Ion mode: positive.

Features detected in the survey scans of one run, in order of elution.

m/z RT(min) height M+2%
140.999 12.72 3.1e1 -
546.321 12.73 3.6e1 -
113.016 12.73 2.2e1 -
113.011 12.76 2.1e1 -
468.386 12.77 3.5e1 -
182.964 12.78 3.1e1 -
589.356 12.78 2.2e1 -
430.325 12.78 1.5e1 -
622.367 12.79 5.4e1 -
110.018 12.79 3.5e1 -
115.962 12.79 2.9e1 -
623.357 12.79 2.3e1 -
408.352 12.79 2.2e1 -
140.998 12.79 3.3e1 -
158.963 12.80 4.1e1 -
139.988 12.81 6.1e1 -
241.890 12.81 2.0e1 -
154.974 12.81 1.5e1 -
243.886 12.82 2.2e1 -
429.316 12.83 5.3e1 -
101.069 12.83 1.7e1 -
143.962 12.84 5.6e1 -
117.959 12.84 1.7e1 -
113.962 12.84 2.6e1 -
407.333 12.84 2.3e1 -
363.305 12.86 3.1e1 -
336.257 12.86 1.5e1 -
335.260 12.87 7.4e1 -
184.988 12.87 4.4e1 -
489.262 12.88 7.3e1 -
452.393 12.88 1.6e1 -
471.246 12.89 6.6e1 -
145.956 12.89 2.1e1 -
563.201 12.90 3.2e1 -
128.953 12.90 2.0e1 -
812.445 12.90 1.7e1 -
367.376 12.91 2.6e1 -
473.255 12.92 6.9e1 -
241.885 12.92 1.8e1 -
531.263 12.93 7.7e1 -
565.201 12.93 6.3e1 -
408.365 12.93 3.4e1 -
158.961 12.93 3.2e1 -
113.967 12.93 2.7e1 -
1017.550 12.94 3.9e1 -
363.312 12.94 3.7e1 -
1017.568 12.95 3.3e1 -
243.886 12.95 2.8e1 -
562.197 12.95 2.3e1 -
468.398 12.95 2.2e1 -
111.520 12.95 4.7e1 -
302.978 12.95 2.3e1 -
492.285 12.95 2.1e1 -
604.208 12.96 2.3e1 -
154.968 12.96 2.0e1 -
580.313 12.99 6.1e1 -
115.968 13.00 2.9e1 -
511.352 13.00 2.1e1 -
367.368 13.00 1.9e1 -
143.965 13.01 3.9e1 -
142.989 13.01 1.7e1 -
875.499 13.01 3.9e1 -
113.965 13.01 3.3e1 -
742.469 13.01 2.9e1 -
545.378 13.02 5.0e1 -
660.372 13.02 4.8e1 -
113.016 13.02 3.0e1 -
271.186 13.02 1.8e1 -
335.262 13.03 8.7e1 -
622.367 13.03 7.7e1 -
901.480 13.03 5.5e1 -
855.499 13.03 3.3e1 -
975.448 13.03 2.7e1 -
901.468 13.04 6.2e1 -
714.469 13.04 1.9e1 -
693.456 13.05 7.8e1 -
303.687 13.05 5.8e1 -
926.428 13.05 4.3e1 -
140.997 13.05 3.0e1 -
929.435 13.05 2.8e1 -
182.967 13.06 3.7e1 -
694.443 13.06 3.1e1 -
139.990 13.07 6.8e1 -
184.985 13.10 4.3e1 -
570.449 13.10 2.0e1 -
100.013 13.11 1.5e1 -
366.372 13.12 7.5e1 -
143.963 13.12 3.4e1 -
101.069 13.12 1.5e1 -
545.377 13.12 5.9e1 -
184.989 13.12 5.0e1 -
927.425 13.12 3.7e1 -
141.000 13.12 2.5e1 -
341.263 13.12 1.5e1 -
595.284 13.13 6.8e1 -
546.378 13.13 4.3e1 -
497.314 13.13 1.4e1 -
693.450 13.14 6.7e1 -
926.425 13.14 3.1e1 -
335.153 13.14 3.1e1 -
590.404 13.14 1.8e1 -
1029.350 13.14 1.5e1 -
901.461 13.15 4.7e1 -
464.215 13.15 4.6e1 -
901.977 13.15 4.3e1 -
747.415 13.15 3.0e1 -
433.238 13.15 1.5e1 -
335.257 13.16 5.2e1 -
243.885 13.16 2.0e1 -
492.170 13.19 2.5e1 -
101.072 13.19 1.5e1 -
526.437 13.21 2.3e1 -
245.228 13.21 1.9e1 -
493.161 13.22 5.8e1 -
112.517 13.22 2.9e1 -
155.014 13.22 1.8e1 -
223.992 13.23 2.0e1 -
263.238 13.23 8.0e1 -
457.230 13.23 7.3e1 -
869.482 13.23 7.3e1 -
526.419 13.23 1.7e1 -
409.097 13.24 1.6e1 -
530.160 13.24 1.5e1 -
143.962 13.25 4.5e1 -
488.162 13.25 2.4e1 -
117.962 13.25 1.5e1 -
492.162 13.28 2.7e1 -
184.984 13.28 5.0e1 -
158.965 13.29 2.2e1 -
526.431 13.30 1.7e1 -
515.317 13.30 1.5e1 -
115.965 13.33 3.2e1 -
140.994 13.33 3.3e1 -
141.983 13.34 3.7e1 -
143.964 13.35 4.6e1 -
487.349 13.35 3.3e1 -
367.374 13.35 2.0e1 -
435.253 13.36 5.4e1 -
145.960 13.36 2.2e1 -
417.243 13.39 7.2e1 -
182.960 13.39 2.5e1 -
335.261 13.39 3.4e1 -
182.964 13.39 2.7e1 -
113.967 13.39 2.3e1 -
100.011 13.39 1.8e1 -
531.383 13.39 1.6e1 -
261.227 13.40 3.6e1 -
243.880 13.40 2.9e1 -
241.885 13.40 1.9e1 -
143.960 13.42 5.3e1 -
111.520 13.42 4.8e1 -
139.987 13.44 6.8e1 -
158.957 13.44 2.1e1 -
474.272 13.46 3.2e1 -
182.969 13.47 2.9e1 -
158.963 13.47 2.3e1 -
263.242 13.47 2.0e1 -
537.177 13.48 3.5e1 -
506.255 13.49 3.5e1 -
366.368 13.49 3.1e1 -
567.182 13.49 1.5e1 -
973.399 13.49 1.5e1 -
340.360 13.50 3.3e1 -
223.988 13.50 1.9e1 -
182.963 13.51 3.3e1 -
338.276 13.52 5.1e1 -
511.726 13.52 4.5e1 -
991.548 13.53 8.3e1 -
917.510 13.53 5.9e1 -
184.984 13.53 4.8e1 -
992.529 13.53 3.6e1 -
443.339 13.53 2.5e1 -
1048.438 13.53 2.2e1 -
1121.380 13.53 2.2e1 -
271.096 13.54 5.4e1 -
578.186 13.54 5.2e1 -
291.111 13.54 2.2e1 -
532.334 13.55 3.5e1 -
270.601 13.55 3.5e1 -
894.484 13.55 3.2e1 -
538.684 13.55 1.5e1 -
711.197 13.55 6.0e1 -
506.248 13.55 5.4e1 -
947.521 13.55 5.3e1 -
291.607 13.55 4.4e1 -
713.198 13.55 3.1e1 -
639.116 13.55 2.5e1 -
514.303 13.55 2.5e1 -
145.955 13.55 1.8e1 -
987.510 13.56 5.5e1 -
1503.703 13.56 3.4e1 -
300.977 13.56 3.3e1 -
319.292 13.56 2.0e1 -
540.693 13.56 1.7e1 -
110.021 13.56 1.7e1 -
562.310 13.56 1.5e1 -
290.610 13.57 7.2e1 -
538.191 13.57 4.1e1 -
536.176 13.57 3.5e1 -
165.988 13.57 1.9e1 -
